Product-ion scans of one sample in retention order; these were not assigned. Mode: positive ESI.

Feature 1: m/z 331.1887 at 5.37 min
- 105.0361=3
- 131.0831=3
- 141.1265=4
- 149.0612=11
- 150.0538=3
- 173.1111=6
- 195.1389=4
- 233.0801=3
- 241.1914=3
- 277.2106=10
- 278.2225=3
- 293.2089=4
- 294.2118=4
- 295.2308=7
- 311.1978=3
- 311.2328=3
- 312.2297=6
- 331.1862=100

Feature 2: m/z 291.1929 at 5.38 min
- 91.0498=37
- 95.0463=33
- 99.0743=34
- 105.0670=32
- 107.0788=35
- 108.0785=30
- 151.1105=56
- 170.0987=33
- 175.1087=56
- 179.1045=39
- 193.1206=71
- 203.1487=35
- 208.1520=32
- 245.1903=56
- 273.1731=64
- 273.1956=55
- 275.2003=100
- 289.1822=46

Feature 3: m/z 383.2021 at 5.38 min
- 105.0689=14
- 153.1286=16
- 173.1188=26
- 193.1248=34
- 195.1004=88
- 215.1160=15
- 237.1111=55
- 238.1115=16
- 241.0361=14
- 241.1077=24
- 268.1294=22
- 275.1983=28
- 333.2504=18
- 351.2533=37
- 367.2376=22
- 368.2531=16
- 381.0625=26
- 381.1320=100

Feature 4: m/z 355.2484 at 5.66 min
- 93.0697=29
- 95.0870=47
- 109.1003=28
- 153.1260=31
- 195.1031=69
- 221.1532=32
- 243.1801=30
- 245.2274=36
- 261.2176=47
- 263.2076=45
- 263.2353=100
- 277.2216=33
- 303.2278=49
- 304.2360=35
- 321.2414=90
- 333.1249=27
- 338.2448=28
- 353.2672=45

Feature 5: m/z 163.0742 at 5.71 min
- 89.0575=6
- 105.0314=37
- 107.0598=4
- 107.0847=5
- 163.0732=100

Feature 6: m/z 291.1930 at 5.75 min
- 107.0417=4
- 135.1092=2
- 149.0966=2
- 151.0640=2
- 151.1076=2
- 161.1343=2
- 163.0767=3
- 163.1121=2
- 174.1335=3
- 185.1319=3
- 191.1318=3
- 193.1227=7
- 205.1221=2
- 221.1180=2
- 235.1523=2
- 271.1225=2
- 275.2059=17
- 291.1917=100

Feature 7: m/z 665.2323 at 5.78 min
- 333.2010=11
- 334.2070=4
- 335.2251=4
- 337.1028=100
- 338.1075=21
- 338.2520=4
- 349.1845=5
- 351.1192=65
- 351.2219=8
- 351.2482=9
- 352.1180=11
- 352.2127=3
- 352.2557=4
- 353.1803=5
- 353.2174=6
- 365.1319=3
- 663.3231=6
- 663.4279=21

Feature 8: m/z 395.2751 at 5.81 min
- 97.1017=7
- 111.1202=8
- 139.0210=7
- 141.1008=6
- 149.0625=9
- 163.0701=9
- 168.0831=6
- 207.0986=6
- 215.1475=6
- 254.1817=6
- 264.2460=6
- 305.2426=6
- 329.1842=6
- 376.2157=8
- 393.1317=16
- 393.1973=14
- 393.2752=6
- 395.2756=100

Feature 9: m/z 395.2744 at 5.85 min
- 97.0727=10
- 115.0381=9
- 121.0211=10
- 125.0947=10
- 165.0795=9
- 172.9755=8
- 173.1334=9
- 175.1439=9
- 223.1261=9
- 273.1986=9
- 277.2173=9
- 281.2118=8
- 325.1384=9
- 376.3626=10
- 393.1990=17
- 393.2561=62
- 393.2930=12
- 395.2762=100

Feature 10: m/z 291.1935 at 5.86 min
- 95.0234=3
- 109.1020=3
- 111.0824=4
- 121.0971=3
- 125.0824=3
- 153.0993=3
- 155.1031=3
- 159.1121=3
- 163.1120=5
- 177.1316=3
- 183.0731=3
- 191.1715=4
- 205.0240=3
- 225.0276=5
- 247.1158=3
- 275.1789=5
- 275.2031=5
- 291.1903=100

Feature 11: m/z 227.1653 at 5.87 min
- 109.1018=59
- 119.0909=42
- 122.0828=66
- 123.1049=48
- 141.0674=45
- 149.0648=85
- 153.1034=65
- 155.1109=46
- 157.1080=61
- 167.1487=51
- 173.1011=44
- 180.1825=47
- 187.1724=74
- 191.1093=43
- 209.1133=72
- 209.1612=100
- 209.1996=39
- 211.1736=42

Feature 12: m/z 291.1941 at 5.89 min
- 81.0683=4
- 87.9660=3
- 99.0756=2
- 117.0720=3
- 133.0941=3
- 145.0888=2
- 151.1100=3
- 173.1395=4
- 179.1063=3
- 195.0872=3
- 229.1903=2
- 235.1426=3
- 247.2066=5
- 257.1698=4
- 271.2079=3
- 275.2062=3
- 285.1290=3
- 291.1919=100

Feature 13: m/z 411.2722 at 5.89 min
- 130.1132=5
- 169.0461=8
- 189.1107=6
- 190.1115=5
- 197.0757=5
- 225.1049=13
- 225.1544=4
- 241.1045=4
- 253.1431=4
- 283.1555=5
- 295.1511=34
- 295.2288=4
- 296.1566=10
- 309.1745=5
- 393.2659=11
- 409.2588=8
- 409.2995=5
- 411.2749=100

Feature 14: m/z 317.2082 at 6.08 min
- 105.0295=1
- 111.1205=2
- 115.0774=3
- 123.1173=2
- 149.0272=5
- 149.0592=57
- 150.0658=14
- 151.0670=2
- 179.1846=2
- 189.0945=2
- 265.2222=1
- 275.1982=2
- 301.2130=2
- 317.2070=100

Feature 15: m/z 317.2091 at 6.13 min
- 105.0380=3
- 105.0702=3
- 128.1309=2
- 141.0761=2
- 149.0235=2
- 149.0600=35
- 150.0610=9
- 151.0643=3
- 181.1557=2
- 193.0862=2
- 193.1533=2
- 219.1363=2
- 237.1207=3
- 270.1430=2
- 275.1422=2
- 281.2190=2
- 297.2170=2
- 317.2059=100

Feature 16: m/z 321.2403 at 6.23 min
- 91.0551=5
- 97.1049=4
- 157.1082=5
- 165.1273=8
- 166.0874=4
- 184.1103=6
- 189.1581=5
- 193.1510=5
- 197.1891=5
- 239.1741=5
- 249.1685=4
- 263.2284=11
- 281.2558=4
- 293.1831=6
- 303.2175=9
- 304.2348=5
- 319.2250=8
- 321.2376=100

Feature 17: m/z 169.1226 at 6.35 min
- 81.0721=10
- 91.0576=10
- 123.1177=14
- 141.0561=7
- 152.1020=7
- 169.1198=100

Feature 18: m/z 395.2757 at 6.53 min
- 97.0258=2
- 140.0452=9
- 153.0484=6
- 167.0679=4
- 172.0350=3
- 195.0933=3
- 223.1288=3
- 224.1256=2
- 225.1117=4
- 239.1244=14
- 241.1340=2
- 253.1431=5
- 279.1544=5
- 293.1747=2
- 377.2581=5
- 377.3170=3
- 378.2728=2
- 395.2780=100

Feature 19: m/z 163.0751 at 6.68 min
- 105.0338=61
- 163.0736=100

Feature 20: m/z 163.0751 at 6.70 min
- 104.9967=9
- 105.0345=38
- 105.0606=3
- 134.0946=9
- 163.0733=100

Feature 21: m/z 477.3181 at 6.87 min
- 133.0899=3
- 167.0690=7
- 177.1174=3
- 183.1002=15
- 191.0154=4
- 195.1331=3
- 247.1273=37
- 248.1370=7
- 317.2024=11
- 318.2072=4
- 325.1861=5
- 335.2197=76
- 336.2191=5
- 337.2268=4
- 417.2917=12
- 461.3077=3
- 475.3050=8
- 477.3186=100

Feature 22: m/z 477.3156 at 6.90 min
- 123.0775=10
- 165.0970=10
- 183.1036=15
- 185.1010=8
- 189.1107=8
- 207.0998=8
- 247.1266=50
- 279.1626=11
- 317.1898=7
- 318.2136=11
- 335.2162=98
- 336.2193=36
- 365.2110=8
- 417.2976=10
- 475.2295=8
- 475.2693=7
- 475.3541=9
- 477.3189=100

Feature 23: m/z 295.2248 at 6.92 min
- 81.0647=19
- 93.0744=16
- 95.0478=25
- 137.0823=15
- 171.1086=15
- 179.1427=26
- 189.1127=47
- 191.1500=14
- 259.1981=30
- 260.1947=14
- 264.1145=14
- 276.2054=16
- 277.1754=16
- 277.2135=100
- 278.2194=19
- 279.2300=42
- 293.2058=36
- 295.2222=79

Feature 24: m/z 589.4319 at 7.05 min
- 167.1058=3
- 199.1442=3
- 223.1424=3
- 231.1986=3
- 235.1044=3
- 268.2140=2
- 277.2174=10
- 278.2044=3
- 293.2048=3
- 295.2250=13
- 296.2291=4
- 419.3453=3
- 467.2413=3
- 571.3997=3
- 571.4564=2
- 586.3808=5
- 587.3410=3
- 589.4275=100

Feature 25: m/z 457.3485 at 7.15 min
- 93.0740=4
- 95.0840=5
- 139.0965=4
- 225.0793=4
- 246.2372=3
- 301.2472=3
- 325.1570=3
- 325.2900=9
- 326.2841=4
- 381.1937=5
- 395.3025=3
- 411.3590=4
- 419.3248=6
- 437.3522=5
- 439.3447=3
- 454.4048=3
- 455.3497=9
- 457.3470=100

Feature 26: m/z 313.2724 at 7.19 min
- 95.0885=9
- 105.0151=8
- 105.0336=8
- 109.0977=10
- 123.1245=5
- 133.1052=6
- 135.1170=5
- 149.0597=86
- 151.1163=5
- 173.0973=6
- 235.1258=5
- 239.2156=5
- 263.2329=5
- 293.2125=10
- 294.2068=8
- 311.2278=9
- 311.2556=5
- 313.2679=100

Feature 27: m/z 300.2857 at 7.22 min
- 107.0737=24
- 124.1187=25
- 141.0934=17
- 154.1328=13
- 163.1098=15
- 209.1994=19
- 225.0795=32
- 237.2277=16
- 240.2737=22
- 241.2192=18
- 245.2158=14
- 247.2293=21
- 255.1480=15
- 281.1100=9
- 282.2714=13
- 283.1814=19
- 283.2618=19
- 300.2848=100

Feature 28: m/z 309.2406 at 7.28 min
- 81.0330=45
- 111.0498=52
- 121.1000=100
- 125.1245=48
- 133.0981=47
- 137.0959=53
- 139.1049=77
- 151.1146=51
- 167.1431=50
- 185.1131=45
- 193.1173=48
- 213.1934=53
- 217.1918=65
- 218.1809=50
- 235.2029=89
- 279.2450=48
- 291.2001=83
- 293.2163=92

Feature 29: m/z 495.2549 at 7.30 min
- 95.0826=6
- 107.0819=5
- 193.1188=6
- 199.1347=6
- 213.1499=6
- 277.2184=10
- 339.2881=9
- 385.1464=6
- 439.1610=7
- 439.1863=12
- 441.2147=12
- 442.2088=7
- 479.3801=8
- 492.3140=11
- 492.3405=7
- 493.3182=18
- 493.3813=6
- 495.2540=100

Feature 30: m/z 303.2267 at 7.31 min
- 89.0168=6
- 93.0704=6
- 145.0492=14
- 145.0858=42
- 157.0862=6
- 169.1274=7
- 191.1049=7
- 233.2181=8
- 251.2119=5
- 261.1901=4
- 275.1881=4
- 281.2239=5
- 283.2657=5
- 284.2794=7
- 301.1169=5
- 303.2257=100

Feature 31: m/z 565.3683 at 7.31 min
- 214.0449=5
- 251.1248=9
- 263.2343=5
- 264.2411=7
- 267.1168=4
- 281.2491=4
- 323.1422=5
- 325.2062=5
- 339.2816=4
- 435.2357=45
- 436.2314=13
- 545.3712=6
- 545.3936=6
- 547.3673=6
- 548.3643=4
- 562.3787=6
- 563.3719=10
- 565.3688=100

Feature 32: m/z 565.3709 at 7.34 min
- 195.1024=13
- 207.1297=13
- 249.1501=20
- 250.1499=19
- 251.1240=20
- 259.1983=11
- 264.2391=27
- 267.1253=19
- 267.1571=33
- 268.1522=14
- 335.2353=12
- 336.2280=14
- 339.2917=17
- 435.2361=52
- 545.3794=24
- 562.3796=51
- 563.3889=51
- 565.3636=100

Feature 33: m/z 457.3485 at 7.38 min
- 95.0545=5
- 173.1213=7
- 179.0675=7
- 197.0079=5
- 207.1009=7
- 213.1045=6
- 213.1524=5
- 233.0745=5
- 243.1404=7
- 261.2128=6
- 283.1512=8
- 310.2008=6
- 437.3177=6
- 437.3461=5
- 439.3027=7
- 455.2938=5
- 455.3505=9
- 457.3549=100

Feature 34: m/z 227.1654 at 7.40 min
- 97.0565=33
- 109.1057=42
- 119.0660=26
- 121.0993=23
- 123.0694=26
- 125.0485=27
- 125.0882=27
- 127.1159=100
- 135.0822=26
- 137.0917=25
- 149.1352=26
- 151.1173=21
- 155.0940=24
- 173.1105=30
- 191.1214=69
- 209.1135=37
- 209.1518=100
- 210.1370=31

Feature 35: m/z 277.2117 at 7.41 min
- 81.0728=50
- 95.0512=62
- 99.0691=82
- 107.0850=61
- 121.0910=51
- 137.0552=71
- 139.1151=61
- 173.0681=71
- 175.1431=59
- 191.1273=56
- 193.1486=76
- 209.1369=57
- 221.1593=74
- 223.1723=52
- 235.2068=56
- 249.2220=52
- 259.2071=100
- 260.1500=50

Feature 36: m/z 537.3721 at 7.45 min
- 101.0635=10
- 167.0992=11
- 251.1262=14
- 251.2339=22
- 252.2307=11
- 265.1410=100
- 266.1427=24
- 269.2459=14
- 285.1818=9
- 377.2632=15
- 378.2766=9
- 383.2458=18
- 436.3180=10
- 519.3791=10
- 535.3643=28
- 535.4031=11
- 535.4626=10
- 537.3782=60

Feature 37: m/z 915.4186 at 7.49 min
- 227.1260=3
- 259.0321=12
- 315.0950=14
- 333.1046=3
- 445.2399=3
- 445.3065=3
- 499.2399=10
- 527.2424=4
- 545.2467=9
- 575.2872=3
- 601.0900=3
- 601.1526=4
- 601.2021=9
- 601.3068=100
- 602.2099=3
- 602.3109=28
- 603.2631=4
- 913.5857=3

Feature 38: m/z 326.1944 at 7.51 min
- 121.1044=21
- 122.1083=23
- 125.0575=33
- 139.1080=30
- 141.1282=28
- 155.1072=56
- 163.1144=20
- 166.1232=21
- 179.1133=20
- 181.1086=19
- 223.2011=24
- 228.2104=25
- 233.2175=26
- 251.1787=28
- 251.2090=100
- 252.1993=31
- 279.2290=27
- 307.2451=20

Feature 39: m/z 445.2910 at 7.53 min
- 124.0803=4
- 167.0733=9
- 179.0691=4
- 183.0811=7
- 197.1265=5
- 207.1389=4
- 214.1414=6
- 233.0759=9
- 251.1718=4
- 260.0368=5
- 285.2101=5
- 301.2107=100
- 302.2126=25
- 329.2731=5
- 427.3409=6
- 428.3305=5
- 443.3291=26
- 445.2864=23

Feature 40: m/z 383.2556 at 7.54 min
- 97.1019=11
- 129.0635=8
- 131.0811=8
- 141.1302=8
- 171.1388=7
- 187.1312=8
- 211.1306=8
- 212.2118=9
- 213.1513=14
- 223.1813=9
- 295.2398=8
- 299.2569=9
- 324.2568=9
- 339.2702=12
- 363.2663=8
- 381.1368=11
- 381.2242=13
- 383.2580=100

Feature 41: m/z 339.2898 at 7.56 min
- 121.1070=8
- 125.0932=6
- 149.1285=5
- 165.1611=6
- 175.1486=14
- 179.1406=6
- 179.1782=9
- 180.1366=6
- 245.2254=23
- 246.2339=9
- 263.2354=39
- 264.2393=10
- 277.2188=6
- 278.2172=7
- 321.2525=6
- 321.2819=9
- 337.1032=100
- 339.2864=12

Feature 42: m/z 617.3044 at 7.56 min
- 99.0828=3
- 179.0675=6
- 233.0881=3
- 259.0438=3
- 269.1041=3
- 269.1343=11
- 275.0301=4
- 315.0984=14
- 316.1037=3
- 331.0896=4
- 333.1034=6
- 389.1687=7
- 544.2175=3
- 561.2141=3
- 561.2507=3
- 615.4345=7
- 615.5019=4
- 617.2997=100

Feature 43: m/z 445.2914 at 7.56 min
- 122.1040=8
- 129.0892=8
- 167.0538=10
- 173.1299=14
- 221.2273=9
- 232.1844=8
- 233.0537=11
- 271.2416=8
- 279.2326=9
- 301.0969=10
- 301.2163=100
- 302.2201=22
- 411.3612=10
- 427.3485=8
- 429.3744=31
- 430.3794=12
- 443.3347=62
- 445.2955=68

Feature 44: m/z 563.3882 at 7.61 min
- 165.0871=33
- 207.1007=43
- 207.1349=100
- 249.1409=15
- 251.1248=26
- 266.1427=9
- 267.1564=43
- 268.1558=13
- 281.1383=9
- 298.1338=40
- 299.0562=10
- 299.1392=11
- 517.3896=13
- 560.3997=13
- 560.4326=16
- 561.3698=33
- 561.4239=9
- 563.3881=79

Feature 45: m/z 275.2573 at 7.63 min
- 163.1404=51
- 190.1164=100
- 193.9542=43
- 203.1296=56
- 257.2495=68

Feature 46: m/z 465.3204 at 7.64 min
- 141.1232=8
- 167.0620=16
- 168.0727=6
- 175.1083=7
- 223.0881=13
- 234.1217=6
- 237.1137=10
- 243.1326=6
- 247.1325=13
- 295.1566=7
- 349.1978=53
- 350.1948=7
- 363.2129=13
- 445.3765=9
- 450.3939=7
- 462.3187=8
- 463.3195=15
- 465.3224=100

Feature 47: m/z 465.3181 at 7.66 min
- 130.0911=7
- 153.1261=7
- 177.1217=6
- 223.0936=10
- 229.0836=7
- 238.1103=12
- 242.0796=12
- 277.2309=7
- 309.1571=8
- 309.1764=9
- 349.1927=9
- 447.2978=8
- 449.3641=8
- 450.3538=6
- 463.2832=9
- 463.3166=17
- 463.3415=14
- 465.3147=100

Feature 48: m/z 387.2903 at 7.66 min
- 105.0388=61
- 106.0385=9
- 107.0429=7
- 123.0197=10
- 123.0478=100
- 124.0512=13
- 125.0869=8
- 148.0552=6
- 155.1266=6
- 169.1934=7
- 179.1378=7
- 213.1472=20
- 214.1489=8
- 283.2674=7
- 367.3381=6
- 370.2852=8
- 385.2842=13
- 387.2958=16

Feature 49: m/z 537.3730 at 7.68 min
- 123.0724=9
- 153.0477=5
- 197.0745=6
- 225.1047=7
- 239.2419=6
- 247.2377=6
- 265.1397=100
- 265.2393=10
- 266.1504=11
- 283.2506=7
- 321.1781=6
- 371.1041=7
- 377.2514=7
- 383.2421=10
- 395.2805=9
- 440.3368=7
- 534.3573=5
- 535.3624=26

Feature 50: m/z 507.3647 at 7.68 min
- 194.1543=100
- 199.1220=14
- 207.0884=15
- 208.1053=27
- 210.1457=16
- 213.1402=17
- 214.1442=16
- 229.1461=21
- 235.1334=91
- 236.1367=17
- 249.1491=14
- 295.2204=22
- 337.2695=23
- 353.2411=17
- 372.2780=15
- 491.2957=16
- 505.3282=42
- 507.3641=63

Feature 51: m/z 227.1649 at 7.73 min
- 81.0727=23
- 112.0751=21
- 119.0888=27
- 124.1137=25
- 125.0967=43
- 127.0779=23
- 127.1122=43
- 129.0872=26
- 135.0790=41
- 135.0992=25
- 137.1275=29
- 149.1229=21
- 167.1015=26
- 169.1269=38
- 191.1596=24
- 209.1158=20
- 209.1508=100
- 209.1973=39

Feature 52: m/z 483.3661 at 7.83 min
- 123.0779=23
- 171.1030=18
- 173.1197=21
- 174.1026=17
- 189.1144=28
- 201.1059=15
- 211.0572=18
- 228.0795=15
- 229.1427=16
- 263.2266=15
- 277.1852=15
- 277.2231=22
- 279.2343=21
- 449.3680=15
- 467.3595=15
- 481.2676=23
- 481.3679=100
- 483.3677=75

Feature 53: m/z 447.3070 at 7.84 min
- 167.0678=7
- 179.0663=12
- 259.0386=7
- 266.2291=4
- 287.2211=6
- 303.1490=14
- 303.2264=100
- 304.2305=25
- 315.1046=11
- 334.1124=4
- 389.1870=5
- 419.3951=5
- 445.1866=6
- 445.2311=32
- 445.2886=8
- 445.3264=6
- 445.3622=5
- 447.3132=29

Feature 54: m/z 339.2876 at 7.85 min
- 95.0854=9
- 109.1001=4
- 129.0942=5
- 135.1154=4
- 137.1335=8
- 163.1499=4
- 179.1415=4
- 193.1573=4
- 245.1895=4
- 245.2249=9
- 246.2320=6
- 263.1983=4
- 263.2375=10
- 264.2362=10
- 279.2333=10
- 281.2524=4
- 337.1048=100
- 337.2657=19

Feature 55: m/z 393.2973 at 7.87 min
- 101.0574=12
- 125.0851=16
- 149.0228=14
- 155.1459=14
- 157.0616=11
- 191.1421=18
- 213.1360=13
- 223.1289=11
- 225.1187=13
- 240.1331=11
- 277.1007=16
- 277.1764=100
- 278.1880=13
- 279.2321=13
- 375.2978=29
- 377.2307=11
- 391.2528=11
- 391.3944=11

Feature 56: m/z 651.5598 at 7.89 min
- 297.2694=3
- 337.1045=23
- 337.2716=100
- 338.1177=4
- 338.2734=17

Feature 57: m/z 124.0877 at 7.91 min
- 83.0537=22
- 124.0866=100

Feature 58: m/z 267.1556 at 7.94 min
- 95.0872=8
- 97.0669=14
- 108.0876=10
- 135.1164=9
- 163.1326=7
- 209.1158=8
- 211.2039=9
- 213.0917=14
- 222.1324=17
- 235.1634=7
- 247.2439=10
- 248.2521=9
- 251.1883=11
- 265.2574=25
- 267.1557=100

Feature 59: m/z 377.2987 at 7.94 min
- 99.1193=11
- 149.0586=10
- 151.1529=16
- 243.1292=8
- 249.1268=12
- 249.2179=11
- 250.1089=13
- 253.1948=15
- 277.2239=9
- 285.2233=7
- 299.0613=11
- 324.1829=6
- 336.2723=14
- 341.2544=9
- 361.2367=8
- 375.1789=14
- 375.2783=12
- 377.2935=100

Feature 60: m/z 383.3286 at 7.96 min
- 107.0468=6
- 146.1143=5
- 159.0763=6
- 159.1098=11
- 161.1289=6
- 172.1155=5
- 177.1223=11
- 199.1396=7
- 211.1459=6
- 212.1314=6
- 225.1602=6
- 247.2374=12
- 325.2764=9
- 365.3065=8
- 365.3347=9
- 366.3345=5
- 367.3339=13
- 383.3263=100

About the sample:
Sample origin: Homo sapiens
Acquired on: maXis
Preparation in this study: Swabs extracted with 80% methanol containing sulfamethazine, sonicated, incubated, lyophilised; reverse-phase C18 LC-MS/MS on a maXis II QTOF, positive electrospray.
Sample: extract: 80% methanol; method: reverse phase C18, positive ESI, maXis II; clinical group: deceased; material: skin swab; treatment: decomposition of donor body outdoors
Title: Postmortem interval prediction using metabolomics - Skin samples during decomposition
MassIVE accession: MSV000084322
